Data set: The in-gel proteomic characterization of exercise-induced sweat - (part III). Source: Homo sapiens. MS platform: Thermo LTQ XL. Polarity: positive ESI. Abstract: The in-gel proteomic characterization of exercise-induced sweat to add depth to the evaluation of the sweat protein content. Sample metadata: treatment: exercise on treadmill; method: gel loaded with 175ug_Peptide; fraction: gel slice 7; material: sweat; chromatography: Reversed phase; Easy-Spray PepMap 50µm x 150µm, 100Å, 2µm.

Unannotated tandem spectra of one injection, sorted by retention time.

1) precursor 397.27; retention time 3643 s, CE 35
(379.30, 100); (378.44, 34); (377.27, 23); (369.17, 23); (353.21, 21); (380.34, 17); (361.28, 12); (351.12, 11); (242.83, 8); (370.17, 8); (297.09, 8); (381.26, 7); (283.21, 6); (354.20, 6); (295.05, 5); (368.30, 5); (199.07, 5); (376.32, 5); (328.86, 5); (323.37, 5); (325.34, 5); (308.81, 5); (355.75, 5); (338.09, 4); (225.32, 4); (240.62, 4); (340.09, 4); (239.39, 4)

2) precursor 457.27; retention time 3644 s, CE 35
(439.03, 100); (437.10, 35); (429.05, 34); (412.38, 25); (413.25, 24); (411.31, 12); (343.16, 12); (421.28, 11); (344.24, 11); (329.31, 10); (388.38, 9); (228.55, 8); (446.59, 8); (375.16, 8); (440.14, 8); (326.64, 8); (384.82, 7); (308.54, 7); (269.60, 7); (422.83, 6); (301.23, 6); (247.56, 6); (410.59, 6); (203.93, 6); (339.11, 6); (443.27, 6); (294.87, 6); (404.32, 6)

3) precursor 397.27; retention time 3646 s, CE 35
(379.25, 100); (378.23, 18); (376.98, 9); (352.54, 8); (380.27, 8); (353.35, 8); (351.20, 6); (326.12, 6); (356.45, 5); (325.12, 4); (339.20, 4); (367.34, 4); (374.01, 3); (312.58, 3); (369.38, 3); (350.28, 3); (354.22, 3); (327.13, 3); (337.13, 2); (282.16, 2); (355.14, 2); (239.20, 2); (253.07, 2); (335.13, 2); (311.22, 2); (320.38, 2); (368.40, 2)

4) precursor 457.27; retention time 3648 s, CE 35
(439.17, 100); (437.12, 29); (429.32, 24); (411.12, 24); (440.05, 23); (401.19, 20); (430.00, 18); (415.25, 17); (413.18, 16); (412.38, 15); (269.32, 10); (345.13, 10); (434.21, 9); (385.22, 9); (454.74, 8); (300.96, 8); (383.45, 8); (329.05, 8); (457.27, 7); (432.08, 7); (289.18, 7); (428.72, 7); (231.12, 7); (331.17, 7); (443.49, 7); (417.12, 6); (355.12, 6); (333.25, 6)

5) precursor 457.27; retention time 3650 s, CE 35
(439.13, 100); (440.06, 27); (413.28, 26); (429.19, 24); (386.11, 14); (437.10, 14); (388.95, 14); (416.64, 13); (410.75, 12); (246.86, 12); (412.34, 11); (351.28, 11); (210.23, 11); (430.34, 11); (272.59, 9); (438.07, 9); (327.03, 9); (243.20, 8); (338.48, 8); (399.29, 7); (365.27, 7); (361.60, 7); (421.59, 6); (239.22, 6); (289.34, 6); (341.46, 6); (178.02, 6); (231.19, 6)

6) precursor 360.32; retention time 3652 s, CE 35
(342.29, 100); (273.00, 37); (343.34, 24); (319.01, 20); (333.21, 20); (341.42, 19); (228.96, 15); (316.62, 15); (213.20, 13); (339.97, 13); (328.06, 11); (331.95, 11); (314.65, 10); (291.60, 10); (288.03, 9); (360.68, 7); (276.74, 6); (283.08, 6); (261.10, 5); (289.24, 5); (336.82, 5); (279.15, 5); (169.05, 5); (344.27, 4); (250.93, 4); (176.88, 4); (233.12, 4); (325.07, 3)

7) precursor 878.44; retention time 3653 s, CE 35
(861.49, 100); (860.47, 70); (765.48, 41); (850.53, 32); (859.32, 20); (551.36, 13); (843.51, 12); (692.55, 12); (664.39, 11); (833.21, 10); (579.27, 9); (741.51, 9); (842.71, 9); (748.07, 8); (858.00, 8); (761.31, 8); (763.42, 7); (779.51, 6); (815.46, 6); (747.35, 6); (762.47, 6); (807.16, 5); (832.54, 5); (609.49, 5); (834.80, 5); (816.65, 5); (480.36, 5); (732.38, 5)

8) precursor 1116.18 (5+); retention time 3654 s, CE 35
(1103.48, 100); (1099.72, 50); (1213.11, 25); (1257.06, 21); (1200.24, 20); (1080.78, 17); (1056.68, 17); (1445.31, 16); (1101.68, 16); (1209.68, 15); (1094.20, 15); (1098.49, 14); (1006.92, 14); (1286.16, 13); (965.12, 13); (1325.29, 12); (1043.22, 11); (1308.61, 11); (1178.29, 11); (879.45, 11); (1097.77, 11); (932.81, 10); (1270.04, 10); (1048.22, 10); (1159.66, 10); (1220.58, 9); (967.21, 9); (1228.64, 9)

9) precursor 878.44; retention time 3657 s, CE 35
(860.60, 100); (765.35, 93); (861.51, 88); (850.57, 56); (859.81, 31); (832.75, 20); (833.51, 18); (843.34, 17); (763.61, 12); (779.52, 12); (692.47, 11); (849.76, 11); (761.55, 10); (778.68, 10); (748.19, 9); (551.37, 9); (650.44, 9); (666.03, 8); (664.53, 8); (747.06, 8); (731.43, 7); (749.33, 7); (737.18, 7); (480.33, 6); (760.61, 6); (744.25, 6); (818.84, 6); (646.53, 6)

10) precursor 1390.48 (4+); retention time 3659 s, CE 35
(1480.97, 100); (1561.38, 93); (1632.65, 56); (1438.50, 48); (1595.20, 48); (1594.31, 45); (1437.55, 41); (1315.96, 38); (951.34, 33); (1555.77, 33); (1475.04, 32); (1428.88, 32); (1201.97, 31); (1343.30, 30); (1523.31, 28); (1588.86, 27); (1562.35, 26); (1829.94, 25); (932.51, 24); (836.61, 24); (1505.51, 22); (1251.14, 22); (1201.18, 22); (1670.05, 21); (1120.70, 21); (1524.33, 21); (1045.65, 20); (1626.74, 20)

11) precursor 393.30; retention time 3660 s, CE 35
(374.94, 100); (281.18, 41); (352.16, 33); (376.21, 27); (365.16, 24); (373.10, 14); (351.28, 14); (366.26, 12); (178.56, 9); (349.08, 9); (249.34, 9); (364.50, 8); (369.74, 7); (196.26, 7); (374.07, 7); (250.36, 7); (306.09, 6); (247.11, 6); (311.19, 6); (393.07, 6); (264.05, 6); (337.22, 6); (310.10, 5); (199.11, 5); (226.11, 5); (307.84, 5); (322.08, 5); (347.30, 4)

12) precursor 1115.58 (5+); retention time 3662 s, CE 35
(1103.33, 100); (1099.70, 70); (1257.45, 36); (1228.78, 29); (1056.56, 26); (1096.41, 22); (1184.26, 20); (1213.05, 20); (1159.70, 19); (1266.05, 18); (1200.00, 17); (964.05, 17); (1256.32, 17); (1102.59, 17); (1147.28, 16); (942.94, 16); (932.67, 16); (1175.45, 15); (1344.28, 15); (1343.44, 15); (1097.52, 15); (1200.95, 14); (1098.59, 13); (1224.28, 13); (1445.26, 12); (1285.51, 12); (1209.78, 12); (1093.91, 12)

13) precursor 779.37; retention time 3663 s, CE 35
(761.31, 100); (762.41, 76); (666.54, 35); (551.34, 34); (664.54, 30); (751.57, 29); (665.92, 16); (534.22, 16); (734.42, 15); (480.32, 14); (744.35, 14); (647.38, 13); (437.38, 11); (743.50, 10); (733.35, 8); (619.45, 8); (347.34, 7); (646.27, 7); (591.25, 6); (609.30, 6); (690.36, 6); (636.41, 6); (750.94, 6); (663.83, 5); (506.20, 5); (732.46, 5); (267.25, 5); (648.38, 5)

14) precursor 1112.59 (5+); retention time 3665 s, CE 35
(1225.00, 100); (1282.38, 60); (1053.15, 56); (1201.60, 46); (1437.99, 44); (1281.69, 43); (1225.85, 37); (959.76, 34); (1171.43, 34); (1196.40, 32); (1343.53, 31); (1344.28, 30); (932.73, 29); (758.49, 29); (958.94, 28); (1045.63, 28); (1266.42, 27); (1254.08, 26); (1332.30, 26); (1253.10, 25); (1334.56, 24); (1259.16, 23); (1277.87, 23); (1316.39, 23); (1202.48, 22); (1380.47, 22); (1221.06, 21); (1523.64, 21)

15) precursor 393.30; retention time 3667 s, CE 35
(375.18, 100); (281.13, 86); (374.51, 48); (376.21, 40); (352.13, 30); (347.11, 29); (332.90, 20); (373.08, 19); (349.16, 19); (292.33, 17); (351.44, 16); (355.21, 15); (364.26, 15); (365.11, 14); (357.32, 13); (252.90, 12); (283.10, 12); (331.37, 12); (304.08, 11); (262.24, 11); (348.19, 11); (350.25, 10); (335.39, 10); (277.20, 10); (338.09, 9); (358.12, 9); (333.82, 9); (369.71, 9)

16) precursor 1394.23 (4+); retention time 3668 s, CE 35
(1378.64, 100); (1379.35, 40); (1374.18, 27); (1566.80, 25); (1374.86, 23); (1485.95, 21); (1344.03, 20); (1320.20, 19); (1638.35, 18); (1565.50, 15); (1343.08, 14); (1445.84, 14); (1829.68, 13); (1369.95, 12); (927.26, 12); (1464.59, 12); (1523.42, 11); (1201.68, 11); (1611.74, 11); (959.41, 10); (1120.60, 10); (813.01, 10); (1556.81, 10); (1413.33, 10); (1692.29, 10); (1045.74, 10); (1545.78, 10); (1437.35, 9)

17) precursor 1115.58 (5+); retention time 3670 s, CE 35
(1103.29, 100); (1229.06, 58); (1100.10, 53); (1257.28, 52); (1099.29, 48); (1343.99, 37); (1184.17, 36); (1213.12, 32); (1285.89, 31); (1056.40, 25); (1175.25, 21); (1159.90, 20); (1229.95, 18); (1095.29, 16); (958.71, 16); (1258.30, 15); (1446.33, 15); (1343.16, 15); (758.50, 15); (1097.67, 15); (1159.08, 15); (1224.38, 15); (1200.77, 14); (964.02, 14); (959.57, 14); (1200.07, 13); (1269.81, 13); (1178.04, 13)

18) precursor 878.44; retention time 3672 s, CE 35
(861.44, 100); (860.49, 80); (850.52, 63); (765.40, 60); (859.79, 35); (833.46, 18); (761.35, 17); (779.39, 16); (843.42, 15); (664.41, 14); (551.24, 12); (832.54, 11); (762.39, 11); (651.33, 11); (849.83, 9); (764.46, 9); (748.30, 8); (692.44, 8); (834.46, 8); (666.56, 7); (747.33, 6); (763.50, 6); (735.08, 6); (536.42, 5); (533.39, 5); (650.44, 5); (480.12, 4); (639.04, 4)

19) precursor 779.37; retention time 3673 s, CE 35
(762.46, 100); (761.49, 61); (664.32, 53); (666.36, 47); (751.38, 43); (551.28, 39); (480.23, 31); (760.89, 31); (744.58, 21); (437.07, 21); (734.47, 14); (646.62, 11); (648.38, 10); (631.49, 9); (650.35, 9); (665.35, 9); (534.21, 9); (735.54, 7); (647.49, 7); (649.44, 7); (591.38, 7); (743.79, 7); (750.78, 7); (733.03, 7); (552.45, 6); (690.42, 5); (516.13, 5); (505.94, 5)

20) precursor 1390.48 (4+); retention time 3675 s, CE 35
(1480.84, 100); (1594.74, 53); (1562.09, 43); (1437.66, 43); (1343.55, 42); (1523.54, 41); (1335.00, 35); (1438.42, 35); (1632.99, 34); (1670.74, 32); (1560.87, 32); (1374.64, 31); (1344.31, 28); (1505.32, 27); (1281.70, 25); (1120.35, 24); (932.77, 24); (1045.74, 24); (1547.29, 24); (1556.69, 22); (1316.58, 21); (1315.60, 19); (1375.39, 18); (1481.58, 18); (845.61, 17); (1329.35, 17); (1589.12, 17); (1370.37, 16)

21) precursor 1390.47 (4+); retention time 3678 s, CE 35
(1481.30, 100); (1633.17, 93); (1561.35, 75); (1627.18, 75); (1201.46, 58); (1480.31, 57); (1523.96, 49); (1374.29, 46); (1670.38, 44); (1438.68, 42); (1594.80, 42); (1475.07, 40); (1343.57, 39); (1371.39, 38); (1437.91, 38); (1428.87, 35); (1506.50, 34); (951.11, 34); (1517.28, 32); (1315.91, 31); (1790.31, 31); (1593.94, 30); (1332.93, 27); (1561.96, 27); (932.56, 27); (845.57, 26); (1613.28, 26); (1555.60, 25)

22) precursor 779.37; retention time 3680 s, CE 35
(762.52, 100); (761.53, 86); (666.42, 53); (664.21, 44); (551.22, 41); (751.35, 38); (744.49, 32); (760.80, 29); (480.29, 26); (733.03, 19); (734.31, 18); (534.18, 17); (437.33, 15); (647.40, 13); (665.39, 13); (743.31, 13); (648.31, 12); (591.38, 11); (735.64, 10); (619.39, 9); (646.45, 9); (648.99, 9); (735.00, 7); (552.13, 7); (533.14, 7); (632.28, 6); (690.44, 6); (758.48, 6)

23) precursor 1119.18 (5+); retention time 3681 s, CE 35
(1453.56, 100); (1232.85, 81); (1059.64, 81); (1098.35, 62); (1204.85, 62); (1261.01, 59); (1102.86, 55); (1334.45, 50); (1217.24, 50); (1200.13, 47); (967.44, 46); (1454.74, 44); (1179.18, 43); (1220.71, 42); (1348.35, 41); (1081.53, 40); (1093.84, 40); (1176.80, 40); (1101.09, 40); (1261.85, 40); (1102.04, 38); (1290.01, 36); (1492.09, 35); (1176.07, 31); (1094.67, 29); (1224.59, 29); (1089.84, 29); (1105.11, 29)

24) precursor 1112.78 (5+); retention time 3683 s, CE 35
(1196.16, 100); (1224.73, 66); (1253.37, 57); (1297.09, 48); (1171.15, 47); (1053.24, 45); (1438.06, 45); (1099.59, 41); (1093.90, 37); (1335.09, 33); (1258.69, 32); (932.49, 30); (1332.81, 30); (1096.86, 29); (1089.07, 28); (1045.67, 28); (1249.86, 27); (1282.19, 27); (1437.14, 26); (1196.97, 26); (1407.21, 26); (1343.37, 25); (1338.20, 25); (958.38, 24); (1092.65, 23); (959.07, 22); (966.68, 22); (1090.52, 22)

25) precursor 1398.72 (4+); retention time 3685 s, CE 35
(1572.57, 100); (1491.38, 69); (1380.34, 57); (1343.38, 44); (1605.56, 44); (1571.74, 38); (1611.78, 38); (1453.79, 33); (1454.57, 32); (1599.34, 31); (1202.05, 31); (1631.06, 30); (1620.32, 30); (1261.95, 27); (1631.73, 27); (1714.11, 26); (1339.02, 24); (1604.90, 24); (1373.02, 24); (1224.31, 22); (1566.31, 22); (1643.21, 22); (1504.31, 22); (1381.05, 21); (1344.31, 21); (1830.53, 20); (1708.85, 20); (1464.40, 20)

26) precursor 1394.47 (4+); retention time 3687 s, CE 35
(1378.65, 100); (1379.52, 57); (1374.65, 35); (1566.99, 22); (1464.72, 22); (1343.60, 21); (1600.46, 16); (1486.51, 16); (1485.79, 16); (1376.62, 16); (1446.38, 14); (1529.65, 13); (959.51, 13); (1316.03, 13); (1445.39, 12); (1320.51, 12); (1334.89, 12); (1638.12, 12); (1714.47, 12); (1578.24, 12); (1375.43, 12); (1370.01, 11); (1561.18, 11); (1599.57, 11); (1702.67, 10); (812.76, 10); (1626.72, 9); (1120.59, 9)

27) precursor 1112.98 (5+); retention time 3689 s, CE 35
(1225.12, 100); (1171.58, 93); (1095.53, 71); (1094.54, 68); (1196.18, 62); (1289.15, 55); (1253.20, 53); (1282.19, 52); (1437.84, 49); (1281.50, 47); (1335.50, 44); (951.42, 36); (1100.59, 35); (1045.97, 34); (1277.61, 33); (953.77, 32); (1053.54, 32); (952.88, 30); (1038.44, 29); (1209.16, 29); (1266.09, 28); (1283.80, 27); (1068.12, 27); (1220.59, 26); (1439.05, 25); (1192.39, 25); (1375.08, 25); (959.45, 24)

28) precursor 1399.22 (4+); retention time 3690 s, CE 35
(1491.40, 100); (967.11, 58); (1605.23, 51); (1830.39, 48); (1571.97, 45); (1380.56, 40); (1566.41, 34); (1223.23, 33); (1629.61, 31); (1528.40, 30); (1444.99, 28); (1580.25, 27); (1936.26, 27); (1719.73, 26); (1644.19, 26); (1535.06, 25); (1675.66, 24); (1453.84, 23); (1485.10, 23); (1352.32, 23); (1201.79, 22); (1354.46, 22); (1323.40, 22); (1378.55, 21); (878.54, 21); (1120.80, 20); (1554.78, 20); (1362.02, 20)

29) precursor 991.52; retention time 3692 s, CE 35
(973.38, 100); (878.56, 75); (963.50, 69); (974.47, 60); (972.28, 37); (944.41, 28); (946.55, 19); (860.47, 16); (861.76, 16); (816.82, 13); (962.18, 12); (970.99, 12); (892.40, 12); (877.63, 11); (945.29, 11); (855.08, 11); (931.80, 11); (947.49, 10); (876.84, 10); (857.28, 10); (954.44, 9); (805.53, 9); (856.09, 9); (887.71, 9); (777.42, 9); (760.81, 8); (970.21, 8); (862.76, 8)

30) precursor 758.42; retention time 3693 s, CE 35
(740.57, 100); (739.66, 62); (722.12, 29); (741.55, 25); (698.57, 23); (711.85, 20); (714.24, 19); (737.91, 18); (721.14, 14); (722.92, 12); (738.95, 12); (712.89, 11); (714.88, 10); (567.36, 9); (694.34, 9); (643.99, 9); (723.59, 8); (719.90, 8); (729.68, 7); (251.93, 7); (696.40, 7); (489.33, 7); (433.91, 6); (621.78, 6); (672.94, 6); (622.78, 6); (710.58, 6); (659.00, 6)

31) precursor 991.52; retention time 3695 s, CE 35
(973.46, 100); (878.51, 83); (974.40, 76); (972.67, 70); (944.73, 48); (963.82, 25); (963.05, 25); (947.71, 25); (892.55, 23); (946.56, 22); (970.51, 19); (860.38, 18); (861.98, 18); (955.45, 18); (958.59, 13); (971.19, 12); (921.14, 12); (876.69, 12); (945.70, 11); (805.53, 11); (954.59, 10); (956.56, 10); (692.48, 9); (903.85, 9); (967.64, 8); (764.42, 8); (991.48, 8); (833.40, 8)

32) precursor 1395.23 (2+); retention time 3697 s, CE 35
(1378.95, 100); (1375.03, 21); (1374.32, 18); (1567.47, 17); (1376.60, 17); (1445.99, 16); (1334.54, 12); (1599.91, 11); (1638.06, 9); (1486.39, 8); (1594.51, 8); (1528.85, 8); (1595.35, 8); (1464.85, 8); (813.36, 8); (1377.48, 8); (1600.80, 8); (959.45, 7); (1348.78, 7); (1370.39, 7); (1348.15, 7); (1379.98, 7); (1480.17, 7); (1201.93, 7); (1524.23, 7); (1565.63, 6); (1543.13, 6); (1629.08, 6)

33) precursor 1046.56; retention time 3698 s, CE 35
(1028.08, 100); (1027.32, 92); (1028.79, 84); (999.75, 46); (1001.76, 34); (1009.76, 31); (1015.73, 26); (981.53, 23); (1026.01, 20); (986.53, 19); (1002.89, 19); (1018.43, 18); (1000.83, 18); (911.11, 17); (918.92, 17); (979.80, 16); (1029.71, 16); (968.24, 16); (758.45, 15); (960.74, 14); (1010.57, 13); (984.27, 13); (909.96, 12); (915.59, 12); (1023.33, 11); (978.44, 10); (927.01, 10); (1014.34, 10)

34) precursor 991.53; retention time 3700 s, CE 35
(972.79, 100); (973.64, 73); (974.65, 52); (963.62, 49); (878.70, 36); (946.72, 32); (944.83, 25); (892.44, 20); (954.88, 19); (878.10, 17); (931.81, 17); (805.33, 16); (971.93, 14); (860.55, 13); (945.76, 11); (664.42, 11); (956.02, 9); (960.33, 8); (991.33, 8); (947.63, 8); (843.74, 8); (905.42, 8); (855.84, 7); (480.41, 7); (876.02, 7); (850.55, 7); (876.93, 7); (966.54, 6)

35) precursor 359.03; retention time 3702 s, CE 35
(340.86, 100); (341.93, 15); (212.18, 13); (315.01, 10); (358.80, 7); (339.39, 7); (269.98, 7); (331.19, 5); (317.54, 5); (323.46, 3); (286.97, 3); (268.11, 3); (299.03, 3); (265.13, 3); (326.82, 3); (269.00, 2); (175.19, 2)

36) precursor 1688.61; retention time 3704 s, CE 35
(1670.03, 100); (1204.28, 90); (1478.90, 84); (1634.99, 75); (1665.81, 75); (1668.11, 55); (878.73, 53); (1573.52, 48); (1327.44, 41); (776.32, 40); (1074.99, 38); (1361.22, 36); (1598.05, 29); (1106.60, 22); (1208.10, 21); (1651.63, 17); (1584.22, 14); (1446.76, 11); (1484.92, 9); (1331.50, 8)

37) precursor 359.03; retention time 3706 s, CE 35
(341.04, 100); (340.43, 46); (317.83, 19); (342.18, 17); (331.18, 12); (358.87, 12); (338.89, 10); (322.80, 8); (270.12, 8); (314.89, 8); (212.24, 7); (269.11, 6); (288.21, 4); (312.82, 4); (286.97, 4); (301.07, 4); (268.27, 4); (330.13, 3); (328.95, 3); (314.20, 3); (300.29, 3); (259.12, 3); (333.06, 3); (324.21, 3); (213.44, 3); (201.05, 3); (294.30, 3); (316.14, 2)

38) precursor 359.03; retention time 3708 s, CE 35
(340.93, 100); (342.02, 9); (318.03, 8); (358.80, 7); (314.72, 7); (338.96, 6); (212.16, 5); (331.21, 4); (269.13, 3); (271.01, 3); (322.85, 3); (326.99, 3); (270.09, 3); (315.92, 3); (317.21, 3); (313.07, 2)

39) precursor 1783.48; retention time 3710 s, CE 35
(1657.87, 100); (1759.70, 91); (1464.61, 54); (1578.58, 35); (1726.41, 30); (1746.37, 26); (582.66, 26); (1662.50, 26); (1736.88, 22); (1168.65, 20); (1760.48, 17); (1765.13, 14); (579.58, 10)

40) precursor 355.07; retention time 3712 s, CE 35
(267.00, 100); (336.87, 42); (284.92, 18); (314.02, 5); (354.92, 5); (339.10, 5); (310.89, 4); (334.99, 3); (337.90, 2); (327.09, 2)

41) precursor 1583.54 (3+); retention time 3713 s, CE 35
(1675.01, 100); (1665.33, 86); (1769.41, 83); (1930.29, 74); (1660.49, 73); (1869.06, 63); (1727.88, 60); (1519.09, 58); (1943.07, 46); (1742.63, 45); (1772.67, 44); (1731.73, 44); (1718.69, 44); (1881.05, 42); (1995.89, 38); (1797.80, 37); (1841.88, 36); (1461.11, 34); (1747.20, 33); (1673.36, 33); (1975.37, 32); (1999.28, 29); (1662.17, 28); (1896.47, 26); (1555.87, 25); (1825.87, 25); (1122.50, 24); (803.10, 23)

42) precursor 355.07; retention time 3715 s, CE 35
(267.02, 100); (336.90, 40); (284.94, 12); (354.86, 5); (313.77, 5); (339.05, 4); (310.87, 4); (338.04, 4); (334.89, 3); (318.81, 2)

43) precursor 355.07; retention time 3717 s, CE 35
(267.01, 100); (336.86, 41); (284.90, 15); (334.96, 6); (354.80, 5); (337.75, 3); (339.29, 3); (311.04, 2); (242.85, 2); (314.07, 2)

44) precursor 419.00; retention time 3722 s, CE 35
(400.90, 100); (403.09, 13); (400.09, 11); (390.88, 8); (382.91, 7); (324.94, 6); (401.91, 6); (377.26, 6); (418.83, 5); (398.88, 5); (329.96, 5); (378.02, 3); (374.75, 3); (372.86, 3); (331.05, 3); (328.96, 2); (350.97, 2)

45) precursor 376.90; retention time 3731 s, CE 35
(358.93, 100); (280.96, 28); (358.21, 18); (376.85, 13); (356.97, 12); (335.95, 11); (298.90, 7); (340.83, 6); (333.04, 5); (282.83, 5); (331.27, 5); (338.99, 4); (349.16, 3); (349.98, 3); (334.85, 3); (359.99, 3); (341.82, 3); (334.15, 2); (339.97, 2)

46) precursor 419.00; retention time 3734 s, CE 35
(400.92, 100); (403.03, 13); (418.71, 10); (377.84, 9); (400.11, 8); (382.98, 6); (374.99, 6); (401.90, 6); (390.90, 6); (376.15, 5); (324.89, 3); (330.02, 3); (382.26, 3); (399.05, 3); (380.94, 2); (383.78, 2)

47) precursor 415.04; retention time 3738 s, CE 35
(326.92, 100); (396.81, 99); (378.74, 16); (397.89, 16); (414.83, 14); (373.79, 11); (370.86, 10); (344.66, 5); (387.25, 5); (398.84, 4); (386.23, 3); (371.86, 3); (368.98, 3); (356.93, 3); (342.95, 3); (376.54, 2); (306.94, 2); (395.03, 2); (320.79, 2); (379.87, 2)

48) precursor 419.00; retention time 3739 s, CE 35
(400.98, 100); (403.05, 14); (400.31, 12); (382.72, 11); (401.95, 10); (377.78, 6); (329.98, 5); (391.07, 4); (383.79, 4); (381.07, 3); (329.03, 3); (331.13, 3); (398.90, 3); (372.91, 2)

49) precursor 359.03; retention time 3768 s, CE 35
(340.88, 100); (341.83, 10); (358.86, 9); (271.10, 8); (317.68, 6); (270.01, 6); (330.80, 5); (326.92, 4); (314.83, 4); (323.84, 3); (315.79, 3); (269.05, 3); (342.88, 2)

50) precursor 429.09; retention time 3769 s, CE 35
(410.74, 100); (341.01, 74); (411.76, 18); (358.25, 7); (374.96, 6); (384.89, 6); (392.97, 5); (387.90, 5); (401.84, 4); (408.81, 4); (400.76, 3); (342.18, 3); (393.84, 3); (335.79, 3); (386.05, 3); (418.75, 3); (382.88, 2); (412.89, 2); (342.90, 2); (357.17, 2); (390.74, 2)

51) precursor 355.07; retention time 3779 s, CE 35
(267.04, 100); (336.82, 32); (284.92, 15); (337.89, 5); (339.13, 5); (354.79, 4)
